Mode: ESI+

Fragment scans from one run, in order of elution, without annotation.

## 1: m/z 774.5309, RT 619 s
[
186.1204 ... 967
222.0847 ... 1033
243.9446 ... 867
395.2525 ... 1300
408.2568 ... 900
435.1896 ... 867
507.2048 ... 967
549.1728 ... 933
554.8704 ... 1033
604.4090 ... 933
707.0815 ... 933
708.4566 ... 1033
767.5344 ... 900
770.5452 ... 1000
770.6375 ... 1033
771.6102 ... 1600
772.8920 ... 1533
774.5260 ... 10000
]

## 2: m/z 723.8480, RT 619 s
[
108.0846 ... 2047
157.1015 ... 3274
302.7100 ... 1871
305.8747 ... 3101
325.8890 ... 1871
381.2495 ... 1930
403.2817 ... 1989
408.2809 ... 1696
409.7684 ... 3215
439.2885 ... 1696
487.3216 ... 1989
496.3261 ... 2222
505.3320 ... 1696
663.4427 ... 3157
685.4355 ... 10000
686.4332 ... 3801
700.7007 ... 2047
720.4784 ... 2866
]

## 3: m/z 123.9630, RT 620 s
[
83.0621 ... 464
105.9553 ... 493
107.0600 ... 667
115.9640 ... 580
123.9629 ... 10000
]

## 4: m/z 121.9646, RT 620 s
[
80.9433 ... 526
103.9459 ... 350
110.9113 ... 319
121.9645 ... 10000
]

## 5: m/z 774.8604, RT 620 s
[
81.0373 ... 6407
147.0994 ... 6152
209.1149 ... 8462
224.1438 ... 8462
244.1593 ... 6152
295.1508 ... 6921
315.8811 ... 6152
361.1294 ... 6407
377.1465 ... 9738
420.9014 ... 7945
433.2610 ... 6152
719.9148 ... 6152
721.4418 ... 10000
725.4609 ... 6921
729.9258 ... 6152
769.7158 ... 6407
772.3058 ... 6921
772.8783 ... 8200
]

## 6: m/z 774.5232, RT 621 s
[
115.0776 ... 623
153.0545 ... 675
186.1226 ... 675
215.1411 ... 649
216.0382 ... 598
221.0424 ... 598
325.2141 ... 805
327.1442 ... 675
393.0266 ... 649
489.3284 ... 753
514.0209 ... 675
540.3044 ... 857
719.4330 ... 598
725.8325 ... 1324
726.1512 ... 649
741.4977 ... 598
769.5082 ... 779
774.5329 ... 10000
]

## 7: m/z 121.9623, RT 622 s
[
80.9387 ... 287
81.0692 ... 287
83.0589 ... 263
94.0649 ... 311
103.9543 ... 621
107.0602 ... 275
110.0119 ... 251
121.9648 ... 10000
]

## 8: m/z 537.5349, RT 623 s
[
86.1052 ... 268
183.0431 ... 279
281.2958 ... 2384
282.2797 ... 10000
283.2823 ... 2363
291.1250 ... 279
291.2440 ... 320
299.2288 ... 382
299.3044 ... 2106
311.1447 ... 268
347.0648 ... 289
363.1334 ... 330
364.9738 ... 279
367.2244 ... 289
371.1660 ... 268
472.8096 ... 330
490.3124 ... 371
537.5372 ... 8887
]

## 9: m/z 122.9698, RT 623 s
[
82.0645 ... 10000
83.0563 ... 8501
]

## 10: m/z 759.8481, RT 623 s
[
101.0932 ... 740
117.0888 ... 795
221.1355 ... 931
359.1881 ... 740
365.9276 ... 712
400.2027 ... 657
419.0634 ... 712
451.2347 ... 740
460.3375 ... 685
499.2063 ... 685
516.3480 ... 740
546.3318 ... 657
588.9960 ... 685
684.2398 ... 876
720.3362 ... 740
742.3109 ... 767
757.7006 ... 1041
759.8577 ... 10000
]

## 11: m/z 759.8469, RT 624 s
[
99.0801 ... 5816
101.0679 ... 5582
137.0538 ... 8373
217.0932 ... 8139
219.0213 ... 7209
267.1787 ... 6282
273.1469 ... 6513
410.2856 ... 8608
430.9861 ... 7209
433.0082 ... 10000
445.2764 ... 6047
575.4006 ... 6981
611.3907 ... 5816
656.5310 ... 9070
714.7555 ... 7677
729.0195 ... 5816
757.4088 ... 8373
758.0716 ... 5816
]

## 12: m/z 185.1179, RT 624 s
[
114.9531 ... 1638
115.9637 ... 1886
116.9493 ... 1103
116.9709 ... 2421
132.9660 ... 4734
133.9737 ... 1353
143.9364 ... 1460
143.9576 ... 5767
145.9530 ... 925
148.9625 ... 3453
158.9608 ... 1958
159.9589 ... 783
160.9588 ... 854
161.9667 ... 10000
162.9771 ... 961
163.9907 ... 1317
173.0018 ... 925
179.9827 ... 1103
]

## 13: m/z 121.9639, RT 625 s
[
120.9476 ... 152
121.9654 ... 10000
122.0716 ... 273
]

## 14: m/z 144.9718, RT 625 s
[
121.9654 ... 10000
122.9666 ... 243
123.9628 ... 394
131.9606 ... 3513
133.9575 ... 285
]

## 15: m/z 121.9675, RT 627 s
[
77.9467 ... 340
116.9724 ... 382
121.9661 ... 10000
]

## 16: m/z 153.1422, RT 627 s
[
95.0634 ... 9093
110.1001 ... 6363
111.0895 ... 6060
124.0943 ... 10000
125.1036 ... 6973
135.9242 ... 5154
]

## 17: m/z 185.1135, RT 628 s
[
114.9524 ... 1753
115.9620 ... 2727
116.9488 ... 779
116.9729 ... 2111
117.9583 ... 1655
132.9465 ... 812
133.9726 ... 746
143.9589 ... 1753
145.9553 ... 1526
146.9361 ... 974
148.9604 ... 909
150.9572 ... 1071
161.9677 ... 2759
163.9615 ... 1915
163.9847 ... 1039
172.9880 ... 746
179.9780 ... 3020
185.1141 ... 10000
]

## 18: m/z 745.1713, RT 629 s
[
108.0849 ... 1120
117.0914 ... 1037
159.0245 ... 1204
186.1225 ... 1037
269.1701 ... 1037
328.1451 ... 996
344.9122 ... 1866
347.1518 ... 996
389.0493 ... 1909
391.1436 ... 1079
401.2174 ... 1245
416.2513 ... 1245
583.3906 ... 1079
621.4201 ... 1204
685.4261 ... 1286
720.4641 ... 1079
743.1678 ... 1992
745.1736 ... 10000
]

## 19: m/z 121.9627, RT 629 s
[
96.0782 ... 388
98.9507 ... 439
117.0855 ... 337
121.9652 ... 10000
]

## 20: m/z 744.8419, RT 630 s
[
173.0814 ... 847
197.1465 ... 753
207.1472 ... 941
285.1257 ... 753
327.0080 ... 909
346.0791 ... 753
351.2176 ... 1160
371.2551 ... 909
424.2112 ... 847
445.2825 ... 815
464.2745 ... 941
517.2490 ... 753
605.4146 ... 847
639.2726 ... 1003
639.7097 ... 1066
725.4665 ... 1097
741.6266 ... 784
744.8475 ... 10000
]

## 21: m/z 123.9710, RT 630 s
[
95.0553 ... 6553
100.9456 ... 7935
105.9496 ... 5518
107.0586 ... 10000
]

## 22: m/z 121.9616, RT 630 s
[
109.9201 ... 353
121.9652 ... 10000
]

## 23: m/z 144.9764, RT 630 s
[
121.9656 ... 10000
123.9653 ... 339
131.9614 ... 2766
]

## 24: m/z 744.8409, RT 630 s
[
110.0751 ... 811
182.0842 ... 901
261.0993 ... 1052
328.2491 ... 871
337.0336 ... 931
368.8288 ... 871
399.9919 ... 931
438.2981 ... 901
483.6696 ... 751
498.3172 ... 781
598.1025 ... 751
612.4100 ... 811
668.7619 ... 811
687.4017 ... 1082
737.8502 ... 961
741.2610 ... 811
743.2422 ... 961
744.8391 ... 10000
]

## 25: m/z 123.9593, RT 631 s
[
83.0641 ... 2347
116.9707 ... 498
123.9629 ... 10000
]
